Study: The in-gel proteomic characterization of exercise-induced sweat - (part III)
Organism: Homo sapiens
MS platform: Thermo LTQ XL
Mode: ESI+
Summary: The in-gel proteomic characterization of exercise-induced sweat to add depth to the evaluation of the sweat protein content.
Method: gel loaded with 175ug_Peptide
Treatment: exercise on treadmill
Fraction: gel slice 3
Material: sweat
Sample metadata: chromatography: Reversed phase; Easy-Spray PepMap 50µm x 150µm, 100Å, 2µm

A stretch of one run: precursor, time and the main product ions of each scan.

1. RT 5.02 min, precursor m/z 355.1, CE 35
260.8:2 267.0:100 269.3:1 283.2:2 284.9:14 296.9:2 309.1:1 310.8:2 311.6:2 314.0:1 318.9:1 324.9:2 326.8:3 335.1:2 336.8:68 337.8:7 339.0:5

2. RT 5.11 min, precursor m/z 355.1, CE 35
261.0:3 267.1:100 268.4:1 284.8:20 295.0:1 310.1:1 310.8:4 311.9:1 314.0:1 326.9:3 334.9:4 336.7:73 337.8:9 339.0:8 354.8:10

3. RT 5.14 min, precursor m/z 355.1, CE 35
260.8:3 266.9:100 268.9:2 276.0:1 282.7:1 285.0:14 293.3:1 308.1:2 310.9:5 311.6:2 312.3:1 313.3:2 318.9:2 327.5:2 328.3:2 335.0:1 336.9:61 337.9:3 338.9:4 340.7:1 354.9:10

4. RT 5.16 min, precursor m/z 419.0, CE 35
282.9:1 324.8:3 328.9:2 330.0:1 331.1:2 347.9:1 350.9:1 360.9:2 373.0:1 374.9:3 382.8:3 388.8:1 390.7:2 398.9:2 400.4:11 401.0:100 401.9:4 403.0:4 408.8:1 417.1:2 418.8:9

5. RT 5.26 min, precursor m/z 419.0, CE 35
324.9:2 329.2:1 330.1:4 334.8:2 338.2:1 344.7:1 361.1:3 372.3:1 373.0:2 374.7:4 377.9:1 382.8:3 390.9:1 398.8:5 400.9:100 401.8:6 402.9:12 405.4:2 418.7:17

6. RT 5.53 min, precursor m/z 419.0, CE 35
272.1:1 282.7:2 323.1:1 324.9:3 328.8:2 330.1:3 346.2:2 350.9:1 360.9:2 372.9:3 374.7:5 375.9:1 382.3:2 383.0:3 383.8:1 390.4:3 397.9:1 400.3:12 401.0:100 402.1:6 403.1:16 418.7:17

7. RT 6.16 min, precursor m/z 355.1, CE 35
261.0:4 267.0:100 284.8:20 297.0:2 311.1:3 311.9:3 314.0:1 318.9:2 319.9:2 324.9:1 326.8:1 334.8:2 336.9:48 337.7:4 338.9:5 354.9:7

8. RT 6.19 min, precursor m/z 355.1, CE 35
267.0:100 269.0:4 284.9:11 311.0:2 313.5:2 319.0:3 320.1:2 326.8:1 334.9:1 336.8:69 337.8:7 339.1:3 344.5:1 354.9:5

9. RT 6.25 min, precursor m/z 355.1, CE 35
267.1:100 279.0:1 284.9:10 308.5:2 310.9:3 313.9:2 317.6:1 318.8:2 326.6:3 327.3:1 331.2:1 334.7:2 336.3:8 337.0:57 338.0:5 339.0:4 352.9:1 354.8:8

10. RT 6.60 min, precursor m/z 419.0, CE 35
319.1:2 324.9:4 328.8:2 329.9:6 338.7:1 346.9:1 358.0:1 360.9:2 372.8:1 375.0:6 375.9:2 377.7:4 382.9:4 389.5:1 390.6:2 398.5:1 399.3:3 400.9:100 401.7:7 403.0:11 419.0:9

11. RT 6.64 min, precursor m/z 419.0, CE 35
299.2:2 305.1:1 325.0:2 329.1:2 329.9:4 331.0:2 334.7:2 344.9:1 347.8:1 358.2:2 375.2:3 377.9:2 381.9:1 382.8:3 383.8:1 387.4:1 391.7:2 398.8:3 400.9:100 401.9:4 403.2:14 418.9:11

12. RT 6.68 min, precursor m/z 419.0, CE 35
321.8:1 324.7:2 329.5:2 330.2:3 334.0:2 347.0:1 356.9:1 359.9:2 361.1:1 362.1:1 374.8:6 377.7:2 380.3:1 381.0:2 382.9:3 390.2:1 393.2:1 398.9:1 400.9:100 401.9:3 403.1:12 418.7:6

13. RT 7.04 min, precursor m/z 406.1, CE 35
148.0:7 166.0:2 203.0:31 208.1:6 226.1:80 244.1:46 286.1:2 305.1:3 315.9:4 332.0:4 334.2:4 346.0:4 361.5:2 364.2:2 365.0:3 370.1:4 371.1:2 387.5:30 388.1:100 388.9:6 390.0:9 391.2:6

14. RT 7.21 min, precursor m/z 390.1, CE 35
196.1:4 202.9:22 208.3:5 210.1:9 226.0:11 227.0:6 228.1:96 229.1:4 244.1:17 304.9:8 309.8:8 315.9:5 330.1:7 345.0:8 346.2:19 348.8:11 354.0:18 362.7:5 370.4:8 371.5:45 372.1:100 373.1:17

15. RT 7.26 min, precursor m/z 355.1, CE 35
198.8:1 226.2:1 240.9:1 245.2:1 267.0:100 268.0:1 268.8:1 274.9:2 285.0:12 310.2:3 311.1:3 319.1:2 322.9:2 325.1:1 327.1:3 334.9:3 336.9:29 337.9:3 339.1:4 354.8:3

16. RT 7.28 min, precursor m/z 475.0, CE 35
271.1:7 366.9:7 376.9:9 389.6:14 398.9:9 400.5:9 415.2:9 416.7:10 429.8:10 430.9:10 433.7:11 438.1:16 438.9:10 444.2:20 446.0:7 448.0:21 454.9:16 456.2:57 456.9:100 457.7:46 459.0:8 474.7:19

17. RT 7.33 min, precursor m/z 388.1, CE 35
203.1:23 208.1:100 210.1:3 226.0:49 244.3:7 272.9:4 286.2:8 296.5:3 298.0:9 307.0:3 307.9:3 325.6:3 328.0:6 333.3:3 343.1:5 344.2:5 347.0:5 352.2:3 355.9:3 369.1:5 370.1:43 388.1:4

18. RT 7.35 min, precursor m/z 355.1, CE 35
198.3:1 240.4:2 244.2:2 254.1:2 256.6:2 267.0:100 269.0:1 284.7:9 295.1:4 296.8:1 298.2:3 299.5:1 306.3:1 308.6:2 310.8:6 323.9:3 325.3:2 336.2:3 336.9:25 337.9:3 339.0:3 354.8:2

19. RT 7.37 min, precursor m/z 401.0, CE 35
287.0:1 300.8:1 305.0:2 306.9:1 311.3:2 320.9:4 327.0:2 339.1:2 341.1:1 343.2:2 355.2:2 356.3:2 357.2:2 364.4:1 365.0:3 371.0:2 381.0:2 382.2:14 382.9:22 385.0:100 386.1:26 398.9:1

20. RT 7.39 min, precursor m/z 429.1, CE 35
211.1:4 270.0:4 318.9:6 340.4:6 341.0:100 344.2:4 348.9:7 358.9:8 366.8:6 369.8:4 370.8:13 384.3:15 385.2:17 387.5:6 393.9:8 395.2:5 400.8:5 403.7:4 410.1:15 410.9:55 412.0:16 428.8:14

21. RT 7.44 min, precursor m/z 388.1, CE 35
185.2:9 203.0:33 208.0:82 209.1:4 226.1:100 227.1:3 272.2:3 286.2:3 298.3:4 314.2:3 324.6:3 328.1:9 334.7:3 343.7:7 352.2:4 358.1:5 359.9:3 368.4:3 369.2:12 370.0:42 370.8:7 388.1:6

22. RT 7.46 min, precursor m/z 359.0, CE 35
264.8:5 268.9:4 269.9:7 271.2:3 277.9:4 278.9:7 287.3:4 294.9:5 301.0:4 314.3:6 315.0:8 321.0:3 323.0:3 324.3:3 327.1:9 328.0:3 330.3:3 331.1:6 340.3:17 341.0:100 341.9:10 358.7:5

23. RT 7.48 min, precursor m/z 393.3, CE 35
278.9:10 295.0:5 298.9:17 299.7:3 312.2:3 312.9:3 314.8:3 329.8:4 333.0:4 335.2:3 349.0:8 350.0:6 351.9:2 352.9:2 354.9:3 357.0:4 363.0:2 365.3:9 372.9:4 374.8:100 375.9:26 377.0:6

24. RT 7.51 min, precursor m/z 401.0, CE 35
248.8:2 285.1:2 287.1:2 303.0:4 305.0:4 306.4:2 307.0:9 315.1:2 320.9:4 328.1:2 352.5:2 356.1:4 356.9:2 359.1:3 371.2:2 372.9:4 382.1:11 382.8:60 383.9:9 385.1:100 386.0:28 400.8:8

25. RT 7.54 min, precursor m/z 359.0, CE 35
237.2:2 260.9:4 265.0:6 266.0:2 268.3:2 269.2:6 270.1:8 278.8:13 288.1:3 297.0:5 313.1:2 314.8:3 318.1:8 327.0:6 328.9:3 330.1:2 331.0:3 338.6:2 340.9:100 341.9:4 343.0:2 358.9:6

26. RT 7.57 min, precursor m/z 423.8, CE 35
242.6:5 265.1:5 271.6:10 286.9:6 303.4:6 304.0:5 309.9:11 325.1:14 326.1:9 329.1:7 329.9:56 343.3:21 344.0:24 362.0:7 362.7:5 378.9:12 380.0:5 388.4:8 404.9:91 405.8:100 406.8:36 423.6:12

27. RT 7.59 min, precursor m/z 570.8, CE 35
356.7:8 413.1:6 434.7:11 438.0:7 442.9:6 456.2:14 457.0:18 470.8:9 472.2:41 473.0:11 474.8:10 476.6:32 488.8:8 490.0:17 490.8:34 491.9:11 520.1:11 530.0:9 550.6:7 552.1:79 553.1:100 553.9:65

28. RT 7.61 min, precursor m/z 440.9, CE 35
158.9:7 252.3:4 300.8:5 304.8:6 341.1:8 342.4:11 343.1:8 347.0:8 352.5:8 356.7:4 360.1:9 360.8:37 395.6:5 396.8:11 397.8:4 406.8:15 412.0:5 420.7:5 421.9:38 422.9:100 423.9:58 440.7:10

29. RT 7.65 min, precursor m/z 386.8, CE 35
164.9:3 286.5:4 288.1:14 288.8:100 295.0:3 304.8:4 306.2:30 307.0:14 309.2:3 310.3:3 316.5:3 342.3:3 344.6:13 345.7:4 350.4:3 355.8:3 358.9:5 367.2:4 367.9:23 368.7:68 369.7:40 386.9:8

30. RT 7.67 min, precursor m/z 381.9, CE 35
143.0:4 165.0:6 203.9:4 255.0:2 281.4:4 283.7:100 284.4:2 287.8:2 295.0:2 300.6:8 301.8:10 302.8:3 319.0:2 322.2:3 337.6:6 352.3:2 362.4:6 363.2:30 364.0:30 364.7:42 365.9:4 366.8:3

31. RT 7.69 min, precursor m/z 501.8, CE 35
381.2:7 382.6:6 386.7:34 402.0:7 403.0:37 403.7:100 404.6:5 407.8:5 420.1:5 420.9:8 421.7:11 422.5:13 439.4:7 442.2:4 455.4:5 460.7:18 465.3:5 478.5:5 482.6:23 483.9:88 484.8:71 501.6:6

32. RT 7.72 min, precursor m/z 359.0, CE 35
160.8:3 254.9:3 261.0:10 264.4:4 269.2:3 270.0:5 270.9:3 278.9:19 284.9:4 292.3:3 313.3:8 315.1:6 317.9:10 324.4:5 326.9:8 328.2:3 329.3:3 331.0:5 340.3:15 341.0:100 341.7:8 358.8:3

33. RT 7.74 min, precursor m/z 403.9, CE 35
283.6:2 288.8:5 289.7:2 304.2:2 304.9:6 305.9:11 307.1:2 309.8:2 322.8:6 323.8:7 324.9:2 356.1:2 356.9:3 359.4:4 362.7:4 367.3:2 368.7:2 385.0:19 386.0:50 386.9:100 388.0:14 389.1:4

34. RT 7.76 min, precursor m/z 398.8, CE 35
255.6:2 279.0:4 283.8:9 284.9:5 300.1:8 301.0:100 316.8:3 317.9:10 318.9:15 351.7:2 353.7:3 354.6:3 356.1:3 356.9:3 362.3:3 371.0:3 378.8:3 380.1:34 380.9:62 381.8:27 382.9:14 398.6:5

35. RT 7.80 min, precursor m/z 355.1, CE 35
223.8:2 235.1:1 237.1:2 257.1:5 258.1:2 261.0:1 267.0:100 269.1:5 275.0:3 278.6:3 284.4:3 285.1:9 309.1:2 310.7:3 312.1:2 318.9:3 326.1:2 327.1:4 336.9:48 337.8:4 339.1:3 354.7:3

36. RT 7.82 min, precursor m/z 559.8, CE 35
423.7:13 443.0:11 445.0:16 446.0:23 458.9:14 461.3:20 462.1:12 463.9:20 464.9:13 466.0:32 479.7:27 480.8:9 496.9:11 497.6:12 514.5:22 518.7:12 522.9:12 530.9:14 539.6:13 541.1:71 541.9:100 542.9:32

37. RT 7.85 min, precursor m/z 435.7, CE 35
299.0:9 320.8:13 321.7:13 336.3:9 337.3:12 338.0:14 340.9:53 342.0:12 352.8:6 354.9:18 356.1:8 363.1:7 364.0:11 375.0:10 391.1:18 392.2:17 393.6:17 408.1:7 416.3:16 417.0:100 418.0:64 418.9:8

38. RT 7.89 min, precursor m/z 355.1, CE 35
165.1:2 241.1:1 245.2:1 254.7:1 261.0:4 267.1:100 275.1:1 281.2:2 284.9:11 299.1:1 311.2:2 313.3:1 335.1:1 336.9:32 337.9:2 339.1:9 355.2:1

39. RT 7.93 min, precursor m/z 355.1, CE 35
225.1:2 256.9:1 261.0:3 267.0:100 271.0:2 274.9:2 285.0:14 293.0:2 294.5:1 310.1:3 311.2:3 326.9:6 334.9:2 336.9:23 337.9:6 339.2:4 354.9:3

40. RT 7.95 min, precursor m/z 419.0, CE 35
283.2:2 300.9:2 303.4:1 304.8:17 320.8:3 324.8:11 330.0:4 331.0:1 335.0:1 338.8:5 342.8:1 347.2:1 373.1:1 374.3:2 374.9:6 377.8:3 383.1:1 389.4:2 391.2:2 400.9:100 402.0:8 403.0:17

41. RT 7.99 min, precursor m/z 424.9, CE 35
159.0:100 240.2:8 299.1:6 310.8:46 325.0:6 326.8:9 330.1:12 331.0:43 332.0:6 344.5:17 379.1:6 380.0:14 380.8:13 388.0:8 395.0:13 397.9:8 404.2:14 405.4:34 406.1:44 406.8:88 407.8:31 424.9:13

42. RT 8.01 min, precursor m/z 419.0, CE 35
304.9:16 310.1:1 324.4:2 325.1:10 328.0:2 329.0:5 330.5:2 331.1:2 333.1:2 338.9:3 341.8:3 348.0:1 358.3:2 374.0:4 375.0:4 377.9:4 391.2:2 400.2:16 401.0:100 402.0:7 403.0:28 418.8:4

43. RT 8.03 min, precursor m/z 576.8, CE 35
310.9:9 424.3:9 440.1:9 440.9:20 457.0:6 463.0:15 479.0:18 482.8:39 532.3:7 533.3:11 535.9:12 539.7:7 541.2:7 544.7:7 549.1:6 554.9:8 557.1:12 557.8:24 558.7:100 559.7:10 563.2:8 576.7:10

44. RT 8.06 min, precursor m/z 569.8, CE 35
433.0:28 433.9:15 455.0:19 455.9:12 474.4:18 475.3:21 476.1:17 489.5:7 493.1:12 497.9:13 507.6:7 512.9:10 513.9:7 523.7:11 525.0:11 528.1:13 539.0:8 549.7:9 550.7:27 551.8:100 552.8:28 569.8:19

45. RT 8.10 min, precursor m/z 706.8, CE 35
569.7:17 570.4:20 571.1:25 587.2:13 592.2:29 592.9:50 595.3:12 609.4:34 612.8:55 626.2:16 627.7:32 632.0:13 647.9:21 660.9:16 662.4:19 665.3:22 666.1:22 678.7:17 688.1:99 689.1:100 690.0:26 707.0:13

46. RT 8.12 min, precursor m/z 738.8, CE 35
580.9:12 601.9:30 623.9:51 624.8:42 643.9:19 644.8:23 647.6:13 651.1:17 658.7:34 665.9:13 675.7:11 692.6:12 693.7:13 694.7:11 696.7:25 697.8:38 712.1:11 715.4:17 720.0:56 720.7:100 721.8:19 738.5:19

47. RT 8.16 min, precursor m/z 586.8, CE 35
408.9:6 411.1:7 450.1:18 450.9:16 466.2:8 471.8:11 472.9:30 488.8:7 489.9:7 491.9:12 493.0:38 524.6:6 527.0:7 545.0:13 545.8:16 558.9:7 563.9:7 567.9:68 568.8:100 569.7:75 572.4:8 586.5:13

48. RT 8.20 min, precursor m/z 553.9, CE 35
159.1:35 377.1:8 385.1:10 416.9:11 418.0:19 440.0:44 457.7:11 458.8:15 459.8:40 460.6:18 466.0:20 475.1:8 477.8:8 494.2:11 495.1:13 508.7:10 520.6:8 533.8:12 535.2:75 536.0:100 536.9:13 554.0:9

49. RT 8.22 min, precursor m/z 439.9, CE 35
158.9:4 302.6:2 304.0:3 306.6:2 325.0:3 325.9:4 345.1:9 346.0:4 358.9:2 378.0:2 380.1:2 395.9:1 398.9:2 405.7:1 409.3:2 411.1:2 419.1:1 420.9:18 422.0:100 424.8:2 438.0:3 440.0:3

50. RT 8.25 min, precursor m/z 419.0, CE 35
304.2:2 305.1:10 306.4:2 324.8:18 329.2:3 330.1:5 331.1:2 334.3:2 339.2:2 346.8:4 356.9:3 374.2:2 377.9:4 384.1:2 385.3:3 386.9:4 391.2:5 399.1:6 400.9:100 402.0:10 403.1:24 413.9:2

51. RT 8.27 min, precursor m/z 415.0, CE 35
176.9:1 229.0:1 278.9:1 301.0:6 302.3:2 320.8:13 321.7:5 327.0:100 344.3:3 345.0:3 353.1:1 358.9:2 364.7:2 370.3:7 371.1:3 373.0:3 373.7:2 394.9:4 396.7:29 397.8:10 398.9:5 414.9:5

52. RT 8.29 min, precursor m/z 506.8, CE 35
216.0:5 282.3:8 309.1:5 348.8:7 368.2:5 370.1:6 371.1:6 391.7:9 393.1:34 394.6:5 411.9:16 412.8:41 413.9:9 418.0:6 430.9:12 461.6:9 463.0:15 464.8:5 476.2:5 487.8:46 488.8:100 489.8:43

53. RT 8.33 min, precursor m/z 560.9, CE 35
159.0:20 423.7:9 424.9:42 446.1:11 447.0:14 465.8:8 466.9:49 472.2:5 473.7:5 488.9:5 499.4:6 504.9:5 515.0:5 517.2:7 517.8:9 530.7:8 531.5:7 541.3:5 542.1:26 542.9:100 543.9:12 561.2:7

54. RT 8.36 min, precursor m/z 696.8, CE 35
414.1:1 527.0:1 538.9:2 542.8:2 559.5:7 560.9:100 579.3:1 580.8:2 582.3:5 583.1:17 596.0:1 600.1:4 601.9:1 602.8:6 648.6:2 652.3:1 653.2:1 677.3:5 678.3:8 678.9:9 680.0:2 696.7:1

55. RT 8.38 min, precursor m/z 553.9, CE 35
158.9:24 357.3:8 412.9:9 417.0:13 417.9:12 439.0:12 439.9:22 441.8:4 457.5:15 458.9:14 459.8:14 466.0:7 480.8:7 486.9:10 488.0:5 508.6:5 509.5:9 534.9:45 535.9:100 536.8:42 537.7:7 553.9:8

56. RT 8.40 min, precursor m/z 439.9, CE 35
158.8:5 302.8:4 325.2:2 326.1:4 328.0:2 331.8:2 343.9:4 345.0:12 346.0:8 352.1:2 358.0:2 359.3:2 363.9:2 368.2:2 394.8:4 395.9:7 411.4:2 413.6:2 421.3:50 422.0:100 422.9:4 439.8:19

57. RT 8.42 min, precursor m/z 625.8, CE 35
472.3:9 483.0:12 489.0:22 490.0:31 510.3:7 511.0:55 512.0:39 528.1:7 530.9:14 531.8:18 537.1:20 538.7:9 557.8:7 566.9:10 580.8:18 581.9:16 589.7:14 595.3:12 605.9:8 607.1:100 608.0:69 608.8:13

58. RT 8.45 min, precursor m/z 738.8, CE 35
448.6:7 476.9:10 490.1:6 510.7:6 581.1:8 596.8:6 601.8:36 602.9:68 624.0:20 624.7:50 642.7:11 645.0:16 664.8:11 676.9:13 680.0:13 692.8:8 697.7:17 708.0:7 720.1:37 720.9:100 721.9:32 722.5:6

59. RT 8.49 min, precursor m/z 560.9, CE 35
359.3:7 362.9:10 398.6:11 403.3:6 424.0:12 424.9:18 446.3:19 447.0:13 465.7:10 466.9:50 479.4:7 485.2:7 488.3:7 515.8:12 517.1:9 520.2:7 524.5:10 528.9:7 541.8:30 542.9:100 544.0:11 560.6:10

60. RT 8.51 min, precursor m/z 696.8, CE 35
447.1:2 467.0:2 538.9:2 559.5:3 560.9:100 581.9:7 583.0:14 584.2:3 600.1:4 602.4:4 603.1:2 618.6:3 624.7:2 645.6:2 650.8:2 652.1:1 653.2:5 655.7:2 678.1:8 679.1:18 679.9:2 696.9:3

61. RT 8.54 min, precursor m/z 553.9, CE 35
159.0:18 164.9:5 418.0:7 422.5:11 438.8:18 439.8:21 451.9:8 458.8:22 459.8:12 477.5:5 491.1:5 493.2:6 508.9:7 510.1:14 511.3:11 517.9:5 525.3:9 528.0:5 533.5:5 534.9:52 536.0:100 554.0:12

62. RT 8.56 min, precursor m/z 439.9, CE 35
158.9:100 265.1:5 282.7:6 314.4:5 325.9:5 327.1:14 343.9:5 345.9:18 347.1:36 358.7:7 367.7:6 369.9:5 395.7:7 396.8:18 397.8:5 399.8:14 404.2:5 410.6:8 421.9:100 422.8:100 423.7:59 439.7:12

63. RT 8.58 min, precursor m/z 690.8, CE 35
411.0:7 426.9:6 451.8:5 469.2:8 510.4:5 527.2:5 551.1:6 554.1:15 555.1:21 572.0:15 575.8:34 576.9:45 583.0:6 595.9:6 597.0:20 615.7:6 628.4:13 645.9:9 646.8:24 670.5:5 672.7:100 673.7:21
